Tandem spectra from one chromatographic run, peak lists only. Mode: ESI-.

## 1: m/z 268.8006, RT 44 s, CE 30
[59.0140,999] [64.9635,387] [89.0247,813] [103.1407,422] [105.0199,433] [227.7965,429]

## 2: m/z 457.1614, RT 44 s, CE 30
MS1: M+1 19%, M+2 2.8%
[59.0138,213] [92.0503,34] [136.0404,999]

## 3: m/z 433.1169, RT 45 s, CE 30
[59.0139,999] [89.0246,498] [143.0719,332] [152.0762,316] [171.0275,465] [284.9767,958] [324.0486,287] [351.2033,593] [373.2273,441]

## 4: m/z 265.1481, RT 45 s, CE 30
[84.0959,148] [104.9937,164] [106.8560,170] [112.9852,232] [178.2037,154] [265.1460,999]

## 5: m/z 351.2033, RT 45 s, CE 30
[56.1895,89] [78.8497,87] [89.0244,214] [351.2046,999]

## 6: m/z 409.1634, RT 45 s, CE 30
[73.0221,214] [89.0246,743] [130.0768,223] [130.0865,999] [140.0072,209] [301.2998,237]

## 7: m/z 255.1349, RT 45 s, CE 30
[59.0139,584] [71.0134,132] [193.8576,115] [223.1085,999] [255.1327,177]

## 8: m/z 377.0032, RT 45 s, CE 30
[59.0137,894] [81.9919,315] [94.9477,378] [117.8342,346] [358.9944,999]

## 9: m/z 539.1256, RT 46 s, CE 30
[71.0503,605] [112.8848,521] [132.0726,469] [141.0177,635] [221.0814,999]

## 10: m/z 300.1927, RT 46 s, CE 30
[59.0137,999] [115.0876,411] [129.1036,793] [283.9955,865] [284.9918,329] [300.1938,264]

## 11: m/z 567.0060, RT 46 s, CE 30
[78.8852,263] [104.1426,269] [141.0172,999] [221.0821,887] [281.3460,284] [353.2041,265] [371.9119,274] [382.1108,245]

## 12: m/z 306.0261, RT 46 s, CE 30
[59.0138,999] [61.9882,196] [141.0171,313] [142.0194,166] [184.1938,119] [225.0093,269]

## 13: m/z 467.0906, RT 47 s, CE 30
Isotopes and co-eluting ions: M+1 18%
[59.0141,195] [139.0005,140] [141.0170,169] [214.1460,130] [221.0826,999]

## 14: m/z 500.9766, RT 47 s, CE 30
[59.0138,163] [72.8925,91] [121.0298,87] [141.0170,311] [177.0927,146] [221.0820,999] [222.0854,198] [303.6835,89]

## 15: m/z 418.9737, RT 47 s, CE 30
[59.0139,999] [89.0245,800] [110.0071,314] [118.0917,301] [141.0174,780]

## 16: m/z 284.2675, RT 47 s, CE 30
[59.0138,808] [127.9367,115] [133.0605,102] [189.0021,120] [284.2678,999]

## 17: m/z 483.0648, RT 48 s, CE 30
[59.0138,333] [76.0177,152] [177.0910,213] [221.0816,999] [233.8022,183] [237.1174,169] [264.0389,170] [333.1525,183]

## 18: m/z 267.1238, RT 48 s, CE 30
[152.1317,999]

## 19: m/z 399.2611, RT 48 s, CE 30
[59.0138,999] [68.9911,363] [192.2210,396] [221.0810,519] [265.2908,397]

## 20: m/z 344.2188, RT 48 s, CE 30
[59.0138,999] [63.8313,248] [66.8327,255] [70.4102,303] [71.2865,258] [73.2077,265] [76.6673,292] [313.7282,280]

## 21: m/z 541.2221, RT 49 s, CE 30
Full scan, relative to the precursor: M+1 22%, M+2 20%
[97.9566,157] [177.9035,130] [196.0174,134] [221.0804,999]

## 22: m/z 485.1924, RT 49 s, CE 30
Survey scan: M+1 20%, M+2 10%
[59.0138,333] [59.5411,57] [164.0716,999] [204.5350,64] [221.0824,284]

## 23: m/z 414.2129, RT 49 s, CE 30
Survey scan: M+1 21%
[59.0140,232] [59.5644,78] [75.6046,83] [78.6434,86] [87.5534,81] [99.0086,999] [113.2317,92] [119.7769,75]

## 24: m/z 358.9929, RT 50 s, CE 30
[59.0138,999] [121.0289,115] [299.0262,221] [342.9629,223] [357.1849,128] [358.9931,850]

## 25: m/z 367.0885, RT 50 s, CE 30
[50.9474,122] [59.0142,201] [259.2925,132] [263.1263,132] [266.8185,160] [270.8491,121] [367.0880,999]

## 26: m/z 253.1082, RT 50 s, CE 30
[116.1206,77] [119.1080,78] [171.1024,108] [209.1543,999]

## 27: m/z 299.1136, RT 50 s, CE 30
[59.0137,53] [79.9573,40] [143.9013,43] [150.9888,70] [208.9776,39] [217.0038,40] [266.9638,39] [281.0154,35] [282.9951,999] [283.9956,80]

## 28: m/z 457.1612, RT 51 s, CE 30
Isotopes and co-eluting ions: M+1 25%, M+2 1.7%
[59.0138,181] [92.0503,31] [136.0404,999]

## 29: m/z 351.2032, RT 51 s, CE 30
[94.4514,794] [95.5530,853] [97.4462,849] [101.4296,960] [124.3866,870] [124.6026,999] [193.1846,906]

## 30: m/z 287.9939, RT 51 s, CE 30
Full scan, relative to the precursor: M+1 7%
[59.0138,999] [166.8505,48] [227.1304,62]

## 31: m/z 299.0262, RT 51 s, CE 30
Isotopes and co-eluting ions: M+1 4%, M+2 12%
[59.0138,154] [78.0664,42] [267.9633,60] [282.9945,154] [283.9953,999] [284.9919,57] [299.0265,110]

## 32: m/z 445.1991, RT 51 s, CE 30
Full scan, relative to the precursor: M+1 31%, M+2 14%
[54.6245,97] [59.0138,999] [73.5752,80] [87.2510,88] [93.1995,82] [190.5048,94] [240.4258,81] [355.1686,361] [385.1799,305]

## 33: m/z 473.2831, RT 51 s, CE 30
[59.0139,999] [473.2824,43]

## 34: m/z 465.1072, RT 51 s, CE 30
[54.0405,313] [59.0139,355] [77.9015,331] [89.0245,412] [120.0313,419] [140.8491,327] [201.8811,341] [221.0824,999]

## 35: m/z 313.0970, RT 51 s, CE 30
[59.0138,781] [79.9572,597] [80.9653,170] [143.9013,999] [295.0638,126] [313.0945,250]

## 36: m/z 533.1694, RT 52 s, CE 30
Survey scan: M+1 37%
[67.6783,218] [126.2770,236] [177.0922,219] [215.0925,215] [221.0826,999]

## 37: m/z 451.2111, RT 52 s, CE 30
[69.1962,206] [78.0830,202] [86.6850,224] [89.0242,999] [121.0267,182] [299.4875,208]

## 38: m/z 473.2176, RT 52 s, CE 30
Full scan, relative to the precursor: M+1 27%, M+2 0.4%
[59.0139,999]

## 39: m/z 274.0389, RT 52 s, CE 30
[59.0137,369] [63.0181,134] [165.9530,142] [169.7941,133] [274.0387,999]

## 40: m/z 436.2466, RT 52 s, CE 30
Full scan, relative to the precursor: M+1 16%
[61.9886,72] [134.1470,67] [152.9957,99] [171.0058,96] [286.9701,71] [362.2120,70] [417.9815,56] [436.2475,999]

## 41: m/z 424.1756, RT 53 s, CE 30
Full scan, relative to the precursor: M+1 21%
[61.5425,118] [61.9883,999] [62.4782,104] [76.2131,114] [84.1366,114] [95.0437,116] [99.4755,112] [231.4873,127]

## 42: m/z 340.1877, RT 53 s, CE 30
[50.6964,193] [59.0137,999] [71.2302,163] [101.7798,190] [340.1895,884]

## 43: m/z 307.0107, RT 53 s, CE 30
[59.0138,580] [195.1362,194] [223.8407,187] [225.0072,999] [282.7318,184]

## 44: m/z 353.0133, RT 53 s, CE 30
[59.0139,999] [166.8006,522] [225.0050,524] [299.0276,798] [305.2059,434]

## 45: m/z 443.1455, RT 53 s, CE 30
[59.0139,999] [87.0740,307] [97.0655,309] [115.0883,288] [136.0405,313] [167.2029,358] [172.1106,340] [440.4310,262]

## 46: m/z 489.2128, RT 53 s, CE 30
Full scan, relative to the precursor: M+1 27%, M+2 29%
[59.0138,999] [61.9885,193] [99.1141,196] [149.0605,300]

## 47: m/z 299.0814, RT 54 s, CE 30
[59.0137,82] [79.9572,56] [143.9018,88] [150.9886,83] [208.9767,37] [217.0036,79] [266.9649,37] [281.0152,41] [282.9548,34] [282.9951,999] [283.9969,94]

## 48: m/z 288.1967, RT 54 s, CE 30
[51.9270,42] [59.0138,999] [203.9733,77] [288.1966,207]

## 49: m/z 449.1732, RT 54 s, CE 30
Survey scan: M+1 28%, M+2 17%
[59.0137,799] [61.9884,999] [87.0090,579] [97.0674,510]

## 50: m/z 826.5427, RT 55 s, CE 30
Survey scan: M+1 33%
[124.9845,726] [127.8264,999] [288.0361,854] [524.9336,928]

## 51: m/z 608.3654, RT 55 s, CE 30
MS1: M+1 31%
[74.4054,257] [91.6353,229] [93.8610,252] [496.1215,228] [608.3660,999]

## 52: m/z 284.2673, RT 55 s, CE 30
[56.9700,57] [59.0138,999] [78.0664,55] [202.8389,58] [214.2726,55] [225.0079,124] [243.8963,55] [284.2670,568]

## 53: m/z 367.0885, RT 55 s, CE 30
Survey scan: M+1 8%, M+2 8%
[59.0138,124] [78.0253,51] [266.8774,55] [274.2301,50] [351.0585,138] [367.0896,999]

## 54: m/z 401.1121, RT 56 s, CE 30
[59.0138,687] [67.0455,110] [89.0243,999] [154.1888,103]

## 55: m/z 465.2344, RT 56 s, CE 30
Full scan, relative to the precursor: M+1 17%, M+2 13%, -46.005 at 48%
[59.0139,110] [87.0087,189] [145.9855,87] [198.2206,80] [217.8906,98] [220.1840,88] [465.2357,999]

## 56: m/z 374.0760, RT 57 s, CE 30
[59.0138,106] [61.9883,320] [225.0086,114] [226.0081,126] [270.8813,31] [296.0703,42] [334.7627,29] [357.0142,63] [358.0145,999] [359.0128,93] [359.9930,33]

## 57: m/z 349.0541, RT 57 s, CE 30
[59.0138,999] [60.2932,266] [101.5729,264] [139.4525,267] [267.2605,267]

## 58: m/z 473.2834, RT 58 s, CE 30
[59.0139,999] [473.2832,37]

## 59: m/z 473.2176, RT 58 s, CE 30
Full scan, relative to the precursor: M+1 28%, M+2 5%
[59.0139,999]

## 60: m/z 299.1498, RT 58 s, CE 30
[59.0137,141] [79.9571,132] [143.9012,161] [150.9895,51] [217.0026,243] [266.9619,54] [281.0130,42] [282.9951,999] [283.9967,83] [299.1470,44]

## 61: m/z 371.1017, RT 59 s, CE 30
[59.0140,253] [293.0698,999] [302.1528,58] [315.9069,49] [353.0354,487]

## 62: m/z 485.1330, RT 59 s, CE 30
[59.0139,999] [96.0129,330] [101.0152,336] [158.8136,362] [173.0457,891]

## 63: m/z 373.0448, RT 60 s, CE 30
[59.0138,53] [150.9887,42] [225.0075,267] [357.0138,999] [358.9932,30] [373.0486,80]

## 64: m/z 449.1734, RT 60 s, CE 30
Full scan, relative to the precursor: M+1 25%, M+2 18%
[57.0348,397] [59.0137,948] [61.9882,999] [87.0086,610]

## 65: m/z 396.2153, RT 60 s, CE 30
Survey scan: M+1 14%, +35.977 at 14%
[59.0142,94] [99.0441,94] [152.9953,166] [171.0063,122] [387.1934,104] [396.2155,999]

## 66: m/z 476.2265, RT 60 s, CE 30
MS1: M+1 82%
[59.0137,999] [59.9936,174] [60.8888,172] [60.9375,165] [61.9884,480] [112.9858,178] [188.1672,194] [217.0040,294] [266.8992,163] [382.7611,192] [400.1677,174]

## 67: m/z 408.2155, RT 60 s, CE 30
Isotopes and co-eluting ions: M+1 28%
[61.9883,311] [90.0355,212] [307.0851,200] [408.2194,999]

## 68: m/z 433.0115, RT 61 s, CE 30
[59.0138,174] [87.0094,37] [97.0664,63] [225.0071,45] [284.9745,999] [357.0147,122] [416.9815,90] [433.0133,429]

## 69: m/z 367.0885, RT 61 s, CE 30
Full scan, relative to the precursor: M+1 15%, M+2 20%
[59.0138,69] [217.7522,30] [347.9049,29] [351.0567,134] [367.0891,999]

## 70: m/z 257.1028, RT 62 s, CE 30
[87.0086,412] [92.9843,189] [153.0923,369] [163.8289,188] [188.2203,213] [257.1057,999]

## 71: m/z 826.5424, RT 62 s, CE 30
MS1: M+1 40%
[216.0224,960] [337.1713,999] [471.2914,929] [578.4147,945]

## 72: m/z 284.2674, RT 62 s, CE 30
[57.0348,93] [59.0140,332] [65.9484,95] [79.9574,198] [87.0088,110] [143.9016,357] [176.0774,91] [223.2642,90] [284.2673,999]

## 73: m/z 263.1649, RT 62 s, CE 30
[59.0137,250] [110.8599,214] [116.0504,516] [132.9092,231] [263.1671,999]

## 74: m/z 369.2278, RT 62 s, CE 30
[52.0035,402] [59.0137,999] [122.9469,321] [139.0767,354] [231.9771,310] [239.2801,341] [351.0575,763] [353.0570,574]

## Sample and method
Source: Caenorhabditis elegans
MS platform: Thermo Orbitrap ID-X Tribrid
Study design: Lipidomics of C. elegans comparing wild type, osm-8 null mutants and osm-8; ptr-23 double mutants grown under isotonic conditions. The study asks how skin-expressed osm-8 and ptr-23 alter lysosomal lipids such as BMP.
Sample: medium: NGM plates with OP50, 51 mM NaCl; material: whole worms (day 1 adults); time: day 1 adult; genotype: osm-8(dr170) ptr-23(dr180) double mutant; method: negative mode lipidomics, C18
Title: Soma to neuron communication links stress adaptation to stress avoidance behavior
